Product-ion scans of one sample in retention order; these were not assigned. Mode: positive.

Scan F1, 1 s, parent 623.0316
245.939/4.6
289.943/8.9
290.921/4.8
291.937/5.0
311.944/4.3
331.951/12.1
333.946/3.9
351.960/6.4
352.943/4.4
353.957/4.9
371.968/4.1
393.969/20.9
413.975/12.9
415.972/13.0
455.987/19.3
475.993/20.4
477.990/36.3
478.981/4.6
540.007/100.0
541.010/15.7
558.018/29.6
623.032/82.2

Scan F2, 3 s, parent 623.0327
269.937/4.6
287.944/4.3
289.939/6.9
291.935/4.1
331.953/11.7
351.962/9.8
353.951/6.3
373.962/4.9
393.970/19.2
395.961/3.7
413.972/15.3
415.974/14.1
416.963/3.9
455.985/18.8
457.983/6.5
475.993/26.8
477.989/37.2
540.006/100.0
541.011/14.4
558.018/32.8
559.019/4.3
623.032/93.5

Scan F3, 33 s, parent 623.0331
269.934/4.4
289.943/6.2
290.927/4.3
311.944/5.4
331.951/12.3
333.949/4.8
351.956/8.8
353.955/5.1
393.972/20.1
395.969/6.5
413.975/14.8
415.972/15.1
455.984/18.9
457.985/9.2
475.992/21.4
477.988/37.7
478.977/4.6
540.007/100.0
541.006/8.8
558.016/36.2
559.016/4.7
623.032/98.7

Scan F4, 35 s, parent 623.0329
269.936/4.6
274.932/3.8
287.943/5.7
289.944/7.3
290.929/4.1
331.954/11.7
351.958/9.6
353.954/4.7
373.966/4.2
393.969/23.6
413.976/15.4
415.971/15.5
455.986/21.8
457.985/4.3
475.995/21.1
477.989/36.6
478.986/6.1
540.006/100.0
541.001/11.2
558.016/31.9
559.016/5.1
623.032/91.7

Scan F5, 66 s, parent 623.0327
289.945/7.7
290.924/5.3
291.940/5.4
331.954/13.3
333.947/6.1
351.961/8.0
352.946/4.4
353.953/5.5
391.977/4.7
393.969/18.6
395.971/5.8
413.975/12.8
415.970/16.1
455.983/19.0
457.979/6.8
475.992/21.4
477.989/43.6
540.006/100.0
541.016/12.7
558.016/36.3
559.025/4.6
623.032/91.8

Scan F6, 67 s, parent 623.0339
248.981/4.2
287.951/4.7
289.941/4.6
291.930/5.8
329.957/5.1
331.951/10.1
349.962/4.6
351.959/8.3
393.970/21.4
395.963/6.0
413.979/13.5
415.972/13.4
455.987/21.7
457.980/6.6
475.996/20.1
477.991/33.9
478.982/5.4
540.007/100.0
541.005/12.1
558.017/28.7
559.004/4.2
623.032/89.9

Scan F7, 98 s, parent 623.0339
287.946/5.7
289.938/7.4
290.925/4.9
311.950/4.4
331.949/11.9
333.946/3.9
351.959/8.6
373.966/5.0
393.971/23.8
395.969/5.1
413.975/12.8
415.971/14.5
455.984/19.0
457.979/4.2
475.993/24.6
477.988/36.9
478.991/4.8
540.006/100.0
541.013/10.9
558.018/34.6
559.019/4.4
623.033/95.1

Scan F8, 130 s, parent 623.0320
269.935/4.6
287.947/4.1
289.937/6.0
291.934/5.1
309.951/4.5
331.956/12.3
351.959/9.9
353.956/6.2
373.968/4.5
393.970/25.1
413.976/13.3
415.972/13.3
455.985/21.3
457.981/7.2
475.994/22.4
477.990/36.5
478.983/5.8
540.007/93.6
541.007/10.1
558.017/30.9
559.023/4.4
623.032/100.0

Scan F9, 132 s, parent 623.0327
269.937/5.1
289.940/7.1
290.927/4.7
291.940/5.7
331.957/12.7
333.953/4.7
351.956/10.4
352.940/4.7
353.954/4.8
373.960/5.0
393.970/24.3
413.978/14.3
415.970/15.7
455.986/21.1
457.984/5.7
475.994/23.9
477.987/34.8
478.978/6.1
540.005/97.4
541.005/13.0
558.017/30.7
623.033/100.0

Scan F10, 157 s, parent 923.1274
226.016/3.2
300.980/4.3
301.070/100.0
302.076/19.3
303.061/7.7
304.082/2.1
319.082/2.3
323.063/3.1
644.006/3.5
653.098/2.1

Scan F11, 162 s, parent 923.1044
226.026/7.8
300.989/4.9
301.073/100.0
302.074/22.7

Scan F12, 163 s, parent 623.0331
269.935/7.5
287.949/6.8
289.939/7.6
291.933/5.1
331.956/14.8
333.948/6.0
351.955/6.4
352.940/5.7
353.956/5.9
393.967/25.5
395.960/5.0
413.978/12.4
415.972/12.0
455.990/25.4
457.985/8.6
475.991/19.1
477.989/43.8
540.005/100.0
541.006/13.2
558.013/28.5
559.017/6.7
623.030/95.1

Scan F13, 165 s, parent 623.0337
204.971/4.7
248.980/4.4
287.944/5.1
289.938/7.4
290.925/4.6
331.951/14.7
333.946/5.3
351.959/8.3
353.952/4.2
393.968/19.9
413.976/13.2
415.970/10.3
455.987/18.4
457.982/6.8
475.995/22.9
477.985/36.8
539.867/4.7
540.007/100.0
541.010/12.8
558.015/28.7
559.022/5.5
623.034/95.7

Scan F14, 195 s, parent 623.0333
125.988/5.2
289.945/8.9
290.926/5.7
329.954/4.5
331.951/8.7
351.960/9.9
353.957/5.3
373.962/5.2
393.967/21.6
395.969/5.0
411.981/4.5
413.977/15.3
415.969/14.0
455.986/19.8
457.986/6.2
475.996/22.5
477.990/36.8
478.990/4.4
540.008/100.0
541.007/12.9
558.017/31.6
623.032/89.6

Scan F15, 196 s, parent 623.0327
269.940/4.9
289.941/7.5
290.930/4.9
291.941/4.0
329.956/4.6
331.952/8.7
333.947/4.3
351.957/7.5
353.954/4.3
373.962/4.5
393.971/23.0
413.977/12.0
415.974/12.9
455.984/16.4
457.987/6.6
475.993/22.7
477.990/37.9
478.996/4.7
540.006/89.9
541.012/8.9
558.018/37.9
623.033/100.0

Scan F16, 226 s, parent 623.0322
269.935/4.6
287.942/4.7
289.941/9.9
290.929/7.0
291.941/5.2
329.960/6.4
331.952/10.7
351.958/9.4
353.958/5.8
393.969/23.2
395.962/6.5
413.975/15.3
415.971/16.7
455.985/19.1
457.984/8.1
475.994/24.0
477.987/35.0
540.006/99.1
541.011/15.2
557.943/4.9
558.018/35.8
623.033/100.0

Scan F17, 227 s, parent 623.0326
245.936/5.4
287.946/5.6
289.941/11.6
290.929/5.9
291.936/5.7
331.951/10.4
333.947/4.8
351.955/8.0
393.969/18.8
395.963/4.6
413.979/13.3
415.973/14.7
455.986/18.1
457.990/7.4
475.994/21.6
477.989/37.4
478.977/6.7
540.006/100.0
541.007/11.9
558.015/28.4
559.022/4.8
623.034/84.5

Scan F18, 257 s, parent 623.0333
269.930/5.7
287.943/5.1
289.942/7.8
291.935/5.0
329.956/5.2
331.953/9.8
351.963/8.3
352.944/4.8
353.955/4.6
393.967/23.6
413.973/15.9
415.968/14.0
455.985/15.7
457.986/4.9
475.993/23.7
477.002/4.5
477.985/37.3
540.006/100.0
541.004/13.9
558.019/40.1
559.013/5.1
623.032/94.6

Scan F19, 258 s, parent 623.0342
125.986/4.8
287.949/6.9
289.944/6.4
331.949/14.8
349.962/5.2
351.960/7.2
354.943/3.5
373.959/4.9
393.971/21.5
413.979/13.9
415.975/17.4
455.987/18.5
457.982/5.8
475.993/20.6
477.991/45.9
478.986/4.5
539.903/5.4
540.005/95.2
541.006/9.9
558.015/30.6
559.021/4.3
623.032/100.0

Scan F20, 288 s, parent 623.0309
269.938/5.6
289.939/8.5
291.935/4.8
311.948/4.9
331.947/9.0
351.951/7.6
353.956/6.3
373.963/4.5
391.970/5.0
393.970/25.3
413.977/16.8
415.972/15.2
455.987/17.5
457.979/5.8
475.991/22.0
477.988/38.0
478.991/6.3
540.005/100.0
541.008/11.7
558.020/34.3
559.010/4.9
623.033/90.1

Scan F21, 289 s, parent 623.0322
269.933/5.0
287.947/5.4
289.941/10.3
329.957/7.6
331.953/11.4
351.961/10.7
373.962/6.6
391.974/6.2
393.968/26.8
395.966/5.6
413.976/14.9
415.971/18.5
416.949/6.2
455.993/22.5
457.980/7.2
475.992/19.7
477.987/45.6
478.991/5.2
540.007/100.0
541.008/13.0
558.016/32.1
623.031/86.2

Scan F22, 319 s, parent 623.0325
269.938/6.3
287.947/5.9
289.942/4.9
291.936/6.1
329.954/5.3
331.953/12.2
351.958/5.5
353.952/6.4
373.964/5.1
393.967/24.3
413.976/12.3
415.978/10.9
416.964/5.0
455.985/22.3
457.982/5.8
475.992/23.1
477.990/43.2
478.984/5.1
540.006/100.0
541.005/12.3
558.016/30.7
623.028/87.9

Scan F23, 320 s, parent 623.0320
125.986/5.0
287.938/5.4
289.933/4.8
290.926/5.1
291.941/5.0
331.949/13.2
351.959/12.4
373.964/5.0
393.970/25.1
395.962/5.9
413.977/14.0
415.974/13.4
455.984/16.0
457.985/5.4
475.992/22.5
477.985/33.6
478.989/5.8
539.920/10.3
540.005/100.0
541.007/12.1
558.016/33.5
623.032/91.5

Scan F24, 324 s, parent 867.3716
453.166/100.0
454.168/27.7
455.163/18.2
456.133/2.0
456.176/2.5

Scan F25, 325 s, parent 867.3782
135.000/4.7
219.093/3.1
356.817/3.3
387.065/3.0
437.187/7.0
453.166/100.0
454.171/25.8
455.170/12.1
456.169/5.1
628.862/3.3

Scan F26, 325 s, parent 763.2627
134.997/8.0
184.069/17.3
355.059/7.5
360.981/5.6
437.103/9.1
437.191/100.0
438.196/30.8
439.183/8.5
490.192/5.4
551.253/5.8
677.926/5.3

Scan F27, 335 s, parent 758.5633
184.037/10.8
184.071/100.0
185.013/4.4
185.076/13.0
239.091/8.6
373.198/3.7
415.060/4.0
437.192/4.6
450.976/4.4

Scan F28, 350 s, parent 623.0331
269.933/5.7
287.942/6.0
289.935/9.0
291.942/4.9
311.949/5.9
331.953/10.0
333.948/4.8
351.964/9.2
373.962/6.3
393.968/16.6
413.979/14.9
415.966/13.5
455.986/17.1
457.985/9.1
475.999/18.6
477.990/32.6
478.977/7.2
494.010/4.6
540.005/100.0
541.017/10.3
558.012/31.5
623.033/93.3

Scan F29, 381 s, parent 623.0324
289.941/10.6
290.926/7.8
291.942/5.8
309.946/6.9
329.961/7.3
331.953/10.1
351.955/6.3
353.960/7.7
391.973/6.8
393.963/28.1
395.962/6.1
413.972/12.5
415.972/18.2
455.982/17.9
457.966/7.1
475.993/31.0
477.989/32.3
540.006/100.0
541.003/9.3
558.019/33.2
559.011/5.8
623.028/90.2

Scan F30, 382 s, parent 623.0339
204.968/5.8
269.932/7.8
289.942/10.2
329.956/6.1
331.952/14.2
351.952/10.1
353.958/5.9
393.971/27.3
395.962/8.8
413.972/16.4
414.962/5.8
415.969/20.0
416.951/6.1
455.983/18.8
457.985/6.6
475.990/23.8
477.990/50.5
478.982/7.3
540.006/100.0
541.007/12.0
558.017/36.3
623.031/86.1

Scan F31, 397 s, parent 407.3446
121.088/2.6
124.997/5.0
136.107/2.4
184.070/100.0
185.072/11.0
222.209/2.3
252.261/2.6
254.934/2.3
264.268/47.2
265.270/12.0
276.914/2.4
301.183/2.3
320.001/2.3

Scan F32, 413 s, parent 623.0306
204.974/7.2
269.939/7.2
289.943/11.3
290.929/6.4
311.946/8.1
331.956/15.3
333.948/8.6
393.966/25.7
395.966/7.2
413.971/20.5
414.950/7.4
415.973/18.0
455.982/20.6
457.983/13.0
475.991/26.2
477.988/42.0
478.982/8.1
540.006/100.0
540.973/6.8
541.015/10.9
558.018/38.8
623.034/81.6

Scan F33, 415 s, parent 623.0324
247.935/8.2
269.928/6.7
274.922/5.1
289.944/7.9
290.929/6.1
309.951/5.3
331.952/12.5
373.947/6.2
393.968/21.7
413.973/14.7
415.970/15.4
455.983/17.1
457.979/10.1
475.935/5.4
475.991/22.5
477.986/33.4
478.982/5.3
493.993/5.4
540.003/97.7
541.001/10.0
558.018/33.4
623.033/100.0

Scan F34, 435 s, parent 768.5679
109.089/5.0
119.081/4.7
120.960/6.8
124.990/3.9
146.976/3.7
164.005/20.0
184.034/13.0
184.070/100.0
185.072/6.3
201.162/4.0
247.016/4.3
270.983/4.8
341.307/11.9
359.036/5.2
453.276/3.9
510.899/4.0
603.531/6.2
625.520/6.9
626.498/4.2
627.513/12.9
628.516/4.9
766.545/6.1

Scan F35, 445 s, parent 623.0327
125.993/7.8
269.933/7.6
269.999/6.8
287.937/6.7
289.942/8.0
290.007/6.7
331.951/15.7
333.950/9.0
351.946/9.2
353.958/9.6
393.974/28.2
413.967/24.4
415.968/22.3
455.985/27.1
475.992/27.2
477.992/43.2
478.989/10.3
540.006/100.0
541.009/15.4
558.017/36.2
559.024/7.2
623.029/76.8

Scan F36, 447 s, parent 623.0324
289.944/11.4
290.931/6.5
291.940/7.7
309.950/9.5
311.946/7.0
331.956/15.0
333.928/5.8
351.963/8.6
353.960/8.9
373.961/6.4
393.975/29.7
395.960/6.9
413.982/12.1
415.973/14.4
455.985/12.9
457.968/6.3
475.989/23.7
477.985/35.4
540.003/100.0
541.015/12.4
558.011/28.7
623.031/72.6

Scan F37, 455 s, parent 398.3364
134.991/5.4
156.991/4.5
183.969/4.9
184.071/100.0
185.075/6.3
264.232/11.5
264.265/40.2
265.279/4.8
337.195/19.0
355.198/5.5

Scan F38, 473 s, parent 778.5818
109.093/5.0
134.997/4.2
146.947/6.0
146.977/70.7
164.004/5.3
184.025/5.2
184.071/100.0
244.978/4.9
361.283/4.2
385.270/4.9
387.282/10.3
392.297/5.2
575.494/20.4
577.498/4.5
597.338/7.4
597.413/10.4
597.484/40.7
598.484/20.1
599.497/20.8
721.476/16.6
722.482/21.0
723.491/12.0

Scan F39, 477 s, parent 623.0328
269.940/9.8
287.940/5.8
288.928/5.1
290.928/7.5
331.951/18.0
333.949/6.4
351.956/5.8
353.956/10.8
391.983/6.9
393.968/22.7
395.960/5.6
413.968/9.3
414.983/5.1
415.974/15.6
455.987/21.2
475.988/17.9
477.989/39.9
478.980/7.1
540.010/100.0
541.008/11.5
558.012/25.1
623.035/87.3

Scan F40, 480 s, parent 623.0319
204.974/9.6
270.914/6.3
288.936/7.6
289.943/9.6
329.954/8.2
331.952/22.4
351.961/16.6
353.955/7.7
371.966/9.2
393.968/44.4
394.980/6.8
395.969/10.5
413.980/11.1
415.964/21.4
455.984/38.7
457.978/10.0
475.983/21.2
477.992/55.9
540.000/100.0
541.012/20.7
558.017/35.9
623.027/86.8

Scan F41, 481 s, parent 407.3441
124.997/5.0
134.998/2.3
184.070/100.0
185.072/7.5
264.216/3.8
264.266/47.9
265.265/10.7
266.278/2.4

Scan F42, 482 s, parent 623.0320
269.934/8.6
287.947/10.4
289.931/8.5
290.927/12.1
331.947/19.1
333.943/13.5
351.926/8.6
351.958/10.3
353.966/9.5
354.933/9.9
393.967/22.5
413.972/16.5
415.969/23.0
455.991/23.4
457.978/18.4
475.995/34.5
477.983/56.9
478.973/10.4
540.011/100.0
541.013/19.0
558.016/43.9
623.033/89.7

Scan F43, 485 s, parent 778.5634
109.095/6.2
146.979/89.5
164.986/7.7
184.069/100.0
239.231/6.2
385.264/5.5
387.287/24.2
392.286/8.0
467.261/10.0
575.488/12.8
577.515/11.8
597.483/41.3
598.475/7.7
598.558/5.9
599.449/5.6
599.501/8.8
721.387/5.9
721.472/20.6
722.464/5.9
722.502/7.8
723.466/7.8
723.512/7.0

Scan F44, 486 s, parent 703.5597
124.988/4.3
155.006/3.9
183.993/3.2
184.069/100.0
185.078/4.7
219.214/2.5
223.889/2.2
226.918/3.7
266.287/3.0
279.260/2.5
282.283/3.4
296.908/3.1
313.270/3.3
339.284/29.2
340.293/11.5
364.263/4.1
419.187/2.1

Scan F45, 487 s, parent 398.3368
124.995/8.4
134.998/14.3
184.035/17.2
184.071/100.0
186.068/5.1
264.268/42.0
265.235/5.4

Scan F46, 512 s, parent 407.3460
124.994/3.2
135.001/4.7
184.070/100.0
185.074/7.0
264.222/4.0
264.269/35.4
265.270/10.2
266.271/2.1

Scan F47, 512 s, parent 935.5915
146.982/16.4
206.054/11.9
226.942/5.9
244.965/4.7
246.915/5.5
270.973/9.3
305.915/7.5
305.976/100.0
306.979/20.9
326.814/6.4
344.949/4.9
492.987/4.8
636.839/4.9
653.595/8.6
758.543/5.4
783.556/5.1
797.552/6.9
798.532/5.2
836.630/5.5
845.463/4.7
935.579/7.7

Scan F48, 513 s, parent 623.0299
247.927/6.3
287.945/11.2
289.936/13.1
290.925/6.5
329.962/11.0
331.936/10.8
351.958/9.9
352.939/7.0
393.966/25.4
395.960/8.2
413.974/32.5
415.974/21.9
455.989/21.7
458.000/7.2
475.990/28.3
477.990/45.8
539.842/6.4
540.003/89.5
541.008/11.7
558.010/21.6
559.021/7.4
623.033/100.0

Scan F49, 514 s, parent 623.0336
226.942/7.9
243.937/8.0
245.933/9.9
274.930/16.6
289.942/17.6
291.939/7.1
331.950/19.3
351.965/9.9
373.969/7.6
393.971/26.6
395.959/6.8
413.970/10.5
415.967/12.2
455.949/10.0
455.991/14.8
457.980/7.2
475.991/30.3
477.989/55.8
540.002/100.0
541.007/16.1
558.011/27.5
623.033/65.5

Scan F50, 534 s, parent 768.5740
96.063/4.1
157.095/5.0
158.942/3.8
158.962/10.4
164.010/4.7
184.070/100.0
184.889/4.0
185.074/10.9
185.137/3.7
200.945/7.3
226.948/19.2
244.969/6.4
270.973/6.7
314.992/9.8
315.957/4.3
341.288/7.6
344.801/4.3
359.889/5.2
461.265/4.9
625.542/4.9
627.500/6.3
627.528/7.6

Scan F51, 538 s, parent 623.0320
134.999/13.0
184.887/14.6
216.918/16.5
291.941/20.2
311.289/20.0
329.958/12.6
331.951/13.1
333.932/12.9
340.356/25.1
393.965/17.2
413.975/16.6
415.948/12.6
415.984/12.5
455.973/18.9
457.978/13.3
475.986/17.4
477.985/27.2
539.934/17.6
540.006/65.1
541.007/17.2
558.013/32.1
623.030/100.0

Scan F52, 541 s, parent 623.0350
134.992/13.6
216.923/27.5
226.946/19.9
269.923/11.7
287.943/18.2
291.934/13.1
311.290/22.4
331.955/20.1
340.355/24.3
341.358/14.6
353.954/20.6
393.970/31.1
413.968/25.3
415.975/22.1
455.991/20.2
475.995/35.2
477.984/36.3
540.005/72.7
540.975/15.5
541.019/19.0
558.025/44.4
623.028/100.0

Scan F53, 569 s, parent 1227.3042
134.995/8.9
225.054/6.9
226.914/11.3
226.946/33.7
270.941/9.2
270.977/15.1
285.981/9.3
297.074/7.5
355.089/7.9
357.059/8.5
371.115/10.5
372.109/12.1
374.090/8.1
375.022/7.6
430.102/7.5
431.097/8.3
446.127/8.7
530.712/6.7
754.846/12.0
1225.149/13.4
1225.307/100.0
1227.306/96.5

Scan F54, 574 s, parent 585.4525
118.966/3.6
132.983/4.4
134.999/18.9
158.967/10.8
184.881/3.2
202.992/3.4
226.954/4.8
244.978/13.4
247.931/3.2
270.979/7.0
274.936/3.2
314.877/3.1
314.994/3.9
324.893/4.2
332.882/3.2
384.855/3.1
529.372/7.3
530.386/3.6
585.447/100.0

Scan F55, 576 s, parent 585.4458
134.998/27.1
158.960/6.5
176.048/9.3
226.944/12.4
243.945/10.1
244.961/8.8
244.978/8.4
247.008/5.9
256.912/8.6
269.244/5.3
270.977/5.2
314.989/11.8
529.380/8.1
585.450/100.0

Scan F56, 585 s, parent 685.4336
685.173/1.0
685.432/100.0

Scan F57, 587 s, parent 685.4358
685.436/100.0

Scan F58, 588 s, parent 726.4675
685.436/100.0
686.439/47.8
687.445/10.9
726.462/2.2

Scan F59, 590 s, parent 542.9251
134.999/100.0
135.998/5.4
158.954/7.6
200.947/21.5
212.236/5.8
216.926/7.1
226.953/5.2
252.860/6.6
256.263/21.2
269.987/6.9
270.968/25.4
284.249/4.8
284.295/5.0
311.279/4.8
540.539/7.5

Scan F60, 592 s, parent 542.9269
134.998/100.0
158.961/5.9
200.939/8.2
200.960/6.7
202.979/6.6
226.951/4.5
256.255/11.0
270.974/16.4
353.020/4.5
497.328/4.4
540.531/4.9
541.419/4.4

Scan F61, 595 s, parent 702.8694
134.997/11.8
158.960/30.1
162.041/4.5
202.997/5.6
216.891/4.8
216.922/4.6
226.906/12.7
226.949/100.0
227.948/9.1
294.921/6.4
302.957/5.0
315.004/5.1
361.123/4.5
362.937/7.8
430.905/7.6
701.022/5.2

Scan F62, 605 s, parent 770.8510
134.999/10.7
158.959/26.1
226.889/5.8
226.949/100.0
227.943/3.9
260.992/4.6
270.968/4.5
294.919/4.2
294.939/10.6
331.194/4.6
362.923/17.6
430.913/7.9

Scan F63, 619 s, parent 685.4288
134.996/11.4
162.042/9.3
216.922/7.4
218.907/6.4
226.954/9.6
244.979/6.6
270.977/7.5
314.967/5.5
685.433/100.0

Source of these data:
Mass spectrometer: maXis
Run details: method: positive mode LC-MS/MS, maXis; run type: blank
Study: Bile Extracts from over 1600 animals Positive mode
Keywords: Bile Acids, Animals, Bile Salts
